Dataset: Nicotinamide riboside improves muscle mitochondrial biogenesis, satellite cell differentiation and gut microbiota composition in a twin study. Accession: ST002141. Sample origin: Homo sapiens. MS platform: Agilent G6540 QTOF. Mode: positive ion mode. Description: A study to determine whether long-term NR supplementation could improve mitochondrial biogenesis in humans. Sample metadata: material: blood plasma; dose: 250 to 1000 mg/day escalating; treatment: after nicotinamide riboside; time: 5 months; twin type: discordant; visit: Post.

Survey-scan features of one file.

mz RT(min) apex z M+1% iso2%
338.342 0.79 1.4e4 1 31 -
743.551 0.79 3.2e3 - - -
663.454 0.79 3.0e3 - - -
408.368 0.79 2.7e3 1 37 -
340.249 0.80 4.7e3 - - -
146.980 0.80 3.9e3 - - -
125.107 0.80 2.9e3 - - -
309.112 0.80 2.4e3 - - -
244.191 0.81 2.2e3 - - -
153.066 0.82 6.6e4 1 7 1
716.523 0.82 6.2e3 1 48 -
228.196 0.82 3.7e3 - - -
316.249 0.84 2.1e5 1 17 2
328.249 0.84 2.7e4 1 19 -
140.144 0.84 1.7e4 1 14 -
158.154 0.84 3.5e3 - - -
146.081 0.84 3.4e3 - - -
136.040 0.85 4.7e3 - - -
310.311 0.85 4.4e3 1 28 -
174.149 0.86 6.2e4 1 8 -
284.170 0.86 2.4e4 1 12 -
267.144 0.86 1.2e4 1 15 -
338.233 0.86 4.7e3 1 27 -
103.955 0.86 2.7e3 - - -
314.233 0.87 8.1e4 1 20 -
144.982 0.87 8.3e3 - - -
190.144 0.87 5.0e3 - - -
172.134 0.87 2.8e3 - - -
303.236 0.87 2.7e3 - - -
223.118 0.87 2.6e3 - - -
116.071 0.88 3.6e3 - - -
198.128 0.88 3.3e3 - - -
138.091 0.88 2.8e3 - - -
124.112 0.89 4.4e3 - - -
304.231 0.89 2.3e3 - - -
601.265 0.89 2.2e3 1 38 -
184.170 0.90 6.2e4 1 13 -
160.097 0.90 8.6e3 - - -
96.044 0.90 5.9e3 - - -
312.217 0.91 1.6e4 1 19 -
156.139 0.92 6.0e3 - - -
129.103 0.92 2.9e3 - - -
192.139 0.92 2.4e3 - - -
371.327 0.92 2.2e3 - - -
416.337 0.93 2.8e3 - - -
288.218 0.94 1.4e5 1 17 2
811.669 0.94 3.2e4 1 55 -
813.683 0.94 2.0e4 1 43 15
922.010 0.94 9.7e3 1 22 -
809.652 0.94 4.7e3 1 69 -
807.634 0.94 2.1e3 - - -
310.202 0.95 4.4e4 1 20 -
121.051 0.95 6.7e3 - - -
799.668 0.95 5.0e3 1 55 28
276.197 0.95 2.5e3 - - -
172.134 0.95 2.5e3 - - -
414.322 0.95 2.3e3 - - -
785.653 0.96 2.0e4 1 50 24
150.058 0.96 1.2e4 1 8 -
190.144 0.96 5.0e3 - - -
86.060 0.96 4.2e3 - - -
797.654 0.96 2.1e3 1 55 -
116.107 0.97 7.2e3 - - -
783.636 0.97 4.2e3 - - -
412.306 0.97 2.2e3 1 31 -
666.333 0.98 1.4e4 1 41 20
757.622 0.98 1.0e4 - - -
759.633 0.98 7.0e3 - - -
202.181 0.98 2.9e3 - - -
342.185 0.98 2.3e3 - - -
388.305 1.00 5.4e3 1 27 -
343.296 1.00 5.3e3 1 24 -
729.591 1.01 4.4e4 1 40 -
731.605 1.01 2.1e4 1 37 10
727.575 1.01 7.5e3 1 40 -
386.290 1.01 4.4e3 1 29 -
394.353 1.02 4.5e3 - - -
308.186 1.03 5.9e3 - - -
717.590 1.03 4.0e3 1 36 14
725.557 1.03 2.2e3 1 43 -
274.201 1.04 2.5e3 - - -
715.575 1.04 2.5e3 1 56 -
703.576 1.05 1.8e5 1 40 8
286.202 1.05 1.4e5 1 16 -
61.039 1.05 2.9e4 - - -
121.072 1.05 5.0e3 - - -
184.074 1.05 3.3e3 - - -
701.561 1.06 1.3e5 1 41 -
184.073 1.06 2.7e3 - - -
689.559 1.07 2.1e4 1 39 11
687.544 1.07 2.7e3 - - -
675.544 1.09 8.0e4 1 38 8
673.529 1.10 2.0e4 1 38 -
414.301 1.10 2.5e3 - - -
360.274 1.11 4.1e3 1 20 -
661.529 1.11 2.9e3 1 49 -
220.118 1.12 4.7e3 - - -
142.122 1.12 4.1e3 - - -
432.311 1.12 3.8e3 1 28 -
647.512 1.13 7.9e3 1 38 10
450.323 1.13 3.1e3 1 37 -
120.065 1.13 2.8e3 - - -
139.050 1.15 4.2e3 1 13 -
284.186 1.15 2.2e3 - - -
260.186 1.16 2.9e4 1 14 2
146.980 1.16 4.4e3 - - -
103.955 1.16 2.7e3 - - -
192.160 1.17 2.0e4 1 11 -
508.376 1.17 3.6e3 1 26 -
570.458 1.18 2.6e3 - - -
568.341 1.20 6.7e3 1 34 -
570.355 1.20 3.7e3 1 31 -
506.361 1.20 2.5e3 1 47 -
494.362 1.21 2.5e3 1 23 -
544.340 1.22 3.0e4 1 33 -
380.337 1.22 2.3e3 - - -
524.371 1.23 1.8e5 1 25 5
546.355 1.23 2.1e4 1 30 11
480.345 1.24 4.0e4 1 28 5
1045.718 1.24 2.6e3 - - -
522.356 1.25 1.8e5 1 26 -
1043.699 1.25 2.2e3 1 51 -
542.323 1.26 6.5e3 1 38 -
592.470 1.26 2.6e3 1 27 -
510.355 1.27 1.2e4 1 30 6
118.123 1.27 4.5e3 - - -
284.295 1.27 3.1e3 - - -
520.341 1.28 3.1e5 1 26 -
552.401 1.29 3.3e3 1 30 -
508.340 1.29 2.4e3 - - -
1015.674 1.30 1.6e4 1 55 29
332.244 1.30 1.2e4 1 20 -
478.329 1.30 3.2e3 1 32 -
496.341 1.31 9.2e5 1 25 4
991.674 1.31 4.2e4 1 52 15
518.323 1.31 1.3e4 1 28 -
550.387 1.31 9.2e3 1 35 -
572.370 1.31 5.3e3 1 31 -
534.296 1.31 4.3e3 1 28 -
568.340 1.32 5.4e4 1 33 -
1063.670 1.32 3.4e3 1 67 -
570.354 1.33 2.2e4 1 29 -
494.324 1.33 1.9e4 1 24 -
1039.673 1.33 4.3e3 1 65 -
538.385 1.33 3.1e3 1 28 -
1020.707 1.34 2.5e3 1 41 -
566.322 1.34 2.0e3 1 32 -
544.341 1.35 1.7e5 1 28 -
482.325 1.35 5.3e3 1 26 9
158.104 1.35 4.8e3 1 10 -
536.372 1.35 2.2e3 1 26 -
1089.685 1.35 2.2e3 1 48 -
114.067 1.36 2.1e6 1 4 -
227.126 1.36 1.1e6 1 10 1
546.355 1.36 9.6e4 1 26 10
1067.704 1.36 1.1e4 1 66 -
86.071 1.36 1.0e4 - - -
1069.716 1.36 7.8e3 1 53 19
59.061 1.36 2.2e3 - - -
524.372 1.37 8.9e5 1 28 5
289.047 1.37 1.2e4 1 14 51
302.197 1.37 2.6e3 - - -
1045.718 1.39 4.8e4 1 53 -
158.154 1.39 1.0e4 1 10 -
522.356 1.40 1.3e6 1 28 -
542.324 1.40 4.1e4 1 30 -
246.171 1.40 2.2e4 1 17 2
1065.686 1.40 7.1e3 1 59 -
560.310 1.40 2.5e3 1 35 -
504.344 1.40 2.1e3 1 32 -
1043.704 1.41 5.0e4 1 55 -
1031.704 1.41 5.5e3 1 56 -
1063.671 1.41 5.5e3 1 56 -
510.356 1.42 1.0e5 1 26 5
468.308 1.42 2.2e4 1 26 6
280.155 1.42 9.6e3 1 16 -
585.271 1.42 8.4e3 1 38 8
682.328 1.42 3.6e3 1 35 -
1061.656 1.42 3.6e3 1 56 -
1039.674 1.43 1.3e5 1 53 -
1029.689 1.43 9.6e3 1 54 -
502.330 1.43 4.1e3 1 20 -
558.296 1.43 3.7e3 1 27 -
1104.604 1.43 3.7e3 1 63 39
520.341 1.44 2.3e6 1 27 -
508.341 1.44 1.4e4 1 32 -
1005.691 1.44 5.4e3 1 53 23
1037.655 1.44 4.3e3 1 74 -
1535.004 1.44 2.7e3 1 75 49
1080.601 1.44 2.3e3 1 56 -
1015.675 1.45 3.3e5 1 53 23
1511.003 1.45 4.7e3 1 89 46
166.063 1.45 2.5e3 - - -
496.341 1.46 5.9e6 1 26 5
991.675 1.46 7.1e5 1 55 16
184.074 1.46 2.2e4 1 6 -
508.374 1.46 1.8e4 1 28 -
1487.005 1.46 9.0e3 1 83 34
1003.697 1.46 4.2e3 1 52 -
125.000 1.46 4.2e3 - - -
478.329 1.47 1.1e4 1 28 5
1018.129 1.47 2.7e3 1 90 19
258.111 1.47 2.5e3 - - -
770.965 1.47 2.2e3 1 28 -
142.087 1.47 2.1e3 - - -
518.324 1.48 7.2e4 1 29 -
1013.656 1.48 1.7e4 1 54 -
534.296 1.48 7.4e3 1 28 13
1044.586 1.48 2.1e3 1 70 26
989.657 1.49 2.5e4 1 52 -
595.257 1.49 2.3e3 1 60 17
494.325 1.50 2.1e5 1 25 -
977.659 1.50 5.5e3 1 51 17
482.325 1.51 8.3e4 1 23 4
202.180 1.51 2.8e4 1 12 -
516.307 1.51 2.4e3 1 33 -
483.360 1.53 1.3e4 - - -
250.104 1.53 4.2e3 - - -
319.166 1.53 3.8e3 - - -
132.102 1.53 2.1e3 - - -
137.046 1.54 7.5e4 1 5 -
181.083 1.54 2.6e3 - - -
286.104 1.54 2.6e3 - - -
468.310 1.57 1.7e5 1 23 4
247.144 1.57 9.1e3 1 17 -
963.641 1.57 2.1e3 1 54 -
490.291 1.58 3.6e3 1 45 -
244.155 1.58 2.9e3 - - -
338.342 1.59 5.9e3 - - -
151.144 1.64 4.3e4 1 8 -
76.076 1.64 3.8e4 1 4 -
166.073 1.64 1.1e4 1 7 -
112.050 1.64 2.9e3 - - -
258.109 1.64 2.8e3 1 12 -
173.165 1.67 3.1e3 1 19 -
304.212 1.68 1.4e4 1 22 -
143.118 1.70 2.1e3 - - -
232.155 1.71 5.4e4 1 13 2
302.196 1.71 4.0e3 1 21 -
181.053 1.71 3.9e3 - - -
502.292 1.76 2.4e3 1 29 -
146.980 1.81 3.9e3 - - -
663.453 1.82 2.4e3 - - -
144.982 1.84 8.0e3 1 9 -
134.117 1.84 4.4e3 1 13 -
312.131 1.85 2.7e3 - - -
478.292 1.88 5.1e3 1 28 -
271.093 1.89 5.6e3 1 17 -
103.955 1.89 2.8e3 - - -
199.082 1.90 2.1e3 - - -
240.103 1.92 7.6e3 1 19 5
228.196 1.95 2.8e3 - - -
468.389 1.97 3.1e3 - - -
526.292 1.99 1.3e4 1 32 -
548.275 1.99 3.2e3 1 33 -
528.308 2.01 2.7e3 1 31 -
502.293 2.02 1.6e4 1 29 -
524.275 2.03 3.7e3 1 33 -
512.335 2.04 1.1e4 1 29 6
482.323 2.06 6.5e3 1 30 9
504.306 2.06 3.8e3 1 33 7
265.119 2.09 6.6e4 1 14 1
287.100 2.09 2.5e4 1 14 -
159.149 2.09 1.2e4 1 9 -
480.308 2.09 1.1e4 1 27 -
309.156 2.09 9.8e3 - - -
130.050 2.09 2.7e3 - - -
303.075 2.10 3.5e3 1 21 -
310.311 2.15 3.9e3 1 27 -
500.275 2.16 8.0e3 1 28 -
478.293 2.17 2.9e4 1 29 -
454.293 2.21 8.6e3 1 23 5
476.275 2.21 3.9e3 - - -
130.061 2.23 2.2e3 - - -
160.133 2.24 1.1e5 1 10 1
218.139 2.25 1.0e5 1 12 2
138.055 2.29 3.3e3 - - -
118.086 2.36 5.0e3 - - -
137.071 2.40 2.0e4 1 8 -
160.133 2.57 3.1e3 - - -
64.016 2.59 2.2e3 - - -
627.535 2.84 2.9e3 1 45 18
194.118 2.91 2.1e3 - - -
145.134 2.94 4.7e3 1 14 -
350.326 3.07 2.6e3 - - -
121.051 3.08 8.2e3 - - -
288.290 3.12 2.1e3 1 24 -
84.911 3.13 2.6e3 - - -
204.124 3.22 6.7e5 1 10 1
85.028 3.22 2.5e3 - - -
145.050 3.23 2.2e3 - - -
710.653 3.29 3.7e3 - - -
242.079 3.29 3.3e3 - - -
878.575 3.30 3.3e3 1 24 89
794.613 3.30 3.1e3 1 19 82
712.651 3.30 2.3e3 - - -
460.767 3.30 2.3e3 - - -
544.728 3.31 3.2e3 1 12 30
1048.495 3.31 2.8e3 - - -
1216.417 3.31 2.3e3 1 32 64
1300.377 3.31 2.0e3 1 40 60
79.990 3.32 4.6e4 1 3 10
962.535 3.32 2.9e3 1 43 96
626.691 3.33 2.8e3 - - -
1132.458 3.33 2.7e3 1 32 46
1130.457 3.33 2.1e3 1 51 -
122.924 3.34 5.0e4 1 1 17
290.847 3.34 1.8e4 1 4 28
206.886 3.34 1.5e4 - - -
542.730 3.34 6.2e3 1 8 -
458.769 3.34 4.7e3 1 11 -
208.884 3.34 3.9e3 - - -
374.808 3.34 2.3e3 - - -
459.307 3.34 2.0e3 1 38 18
1046.497 3.35 2.6e3 - - -
415.281 3.36 2.4e3 1 32 15
376.297 3.42 3.6e3 - - -
260.761 3.42 3.3e3 - - -
1006.077 3.42 2.2e3 - - -
1008.074 3.42 2.0e3 - - -
112.896 3.43 2.1e4 - - -
114.893 3.43 9.9e3 - - -
262.758 3.43 3.5e3 - - -
186.828 3.43 3.0e3 - - -
336.691 3.43 2.9e3 - - -
188.826 3.43 2.4e3 - - -
338.688 3.43 2.2e3 - - -
922.010 3.52 5.0e3 1 29 6
338.342 3.53 3.7e4 1 25 5
158.067 3.54 3.3e3 - - -
173.092 3.54 2.2e3 - - -
337.143 3.55 2.1e3 - - -
570.458 3.59 2.2e3 - - -
146.118 3.60 2.4e4 1 7 -
382.379 3.60 6.4e3 1 28 -
452.394 3.60 2.2e3 1 40 -
438.379 3.65 4.1e3 - - -
526.431 3.66 3.4e3 - - -
79.990 3.66 3.4e3 - - -
424.363 3.72 2.4e3 - - -
350.326 3.72 2.0e3 - - -
284.295 3.74 2.7e3 1 31 -
512.415 3.75 2.1e3 - - -
310.311 3.76 3.3e3 1 29 -
394.353 3.77 4.0e3 - - -
663.453 3.77 2.1e3 - - -
132.102 3.78 4.3e3 1 16 -
496.420 3.78 2.1e3 - - -
262.165 3.80 2.7e3 - - -
482.405 3.81 4.3e3 - - -
228.196 3.82 2.4e3 - - -
124.087 3.83 2.4e3 - - -
198.128 3.85 3.2e3 - - -
144.102 3.86 2.8e5 1 8 1
408.368 3.86 2.3e3 - - -
614.484 3.86 2.0e3 - - -
464.192 3.88 2.2e3 1 34 -
468.389 3.90 2.2e3 1 43 -
151.096 3.90 2.1e3 - - -
288.290 3.96 2.1e3 - - -
178.086 4.00 3.0e3 - - -
125.107 4.01 2.7e3 - - -
118.086 4.06 1.4e6 1 5 -
59.073 4.06 9.1e3 - - -
156.042 4.06 5.4e3 - - -
176.140 4.06 2.4e3 - - -
235.165 4.07 1.5e4 1 12 4
162.124 4.07 7.9e3 1 10 -
58.065 4.07 5.7e3 - - -
140.069 4.08 2.4e3 - - -
179.005 4.09 2.0e3 - - -
130.086 4.21 4.7e4 1 8 -
84.081 4.22 2.9e3 - - -
131.049 4.23 2.2e3 - - -
166.087 4.24 3.0e5 1 10 1
120.081 4.24 4.5e4 1 9 -
144.982 4.28 5.3e3 1 8 -
132.102 4.32 4.6e5 1 7 1
86.096 4.32 7.7e4 1 5 -
186.113 4.32 9.1e3 1 12 -
202.119 4.33 4.7e3 1 15 -
205.098 4.35 3.1e5 1 13 1
188.071 4.35 8.4e4 1 14 2
146.061 4.35 6.0e3 1 9 -
144.080 4.35 3.3e3 1 15 -
132.081 4.35 3.1e3 - - -
130.065 4.35 2.7e3 - - -
409.185 4.35 2.5e3 - - -
143.073 4.35 2.1e3 - - -
209.093 4.36 1.3e4 1 11 -
159.092 4.36 8.7e3 1 10 -
243.053 4.36 8.0e3 - - -
118.065 4.36 2.6e3 - - -
176.128 4.37 2.7e3 - - -
192.067 4.37 2.5e3 - - -
130.086 4.42 5.6e3 - - -
144.102 4.43 6.1e3 1 13 -
229.155 4.45 1.4e4 1 13 -
263.139 4.49 2.0e3 - - -
148.097 4.50 7.6e3 - - -
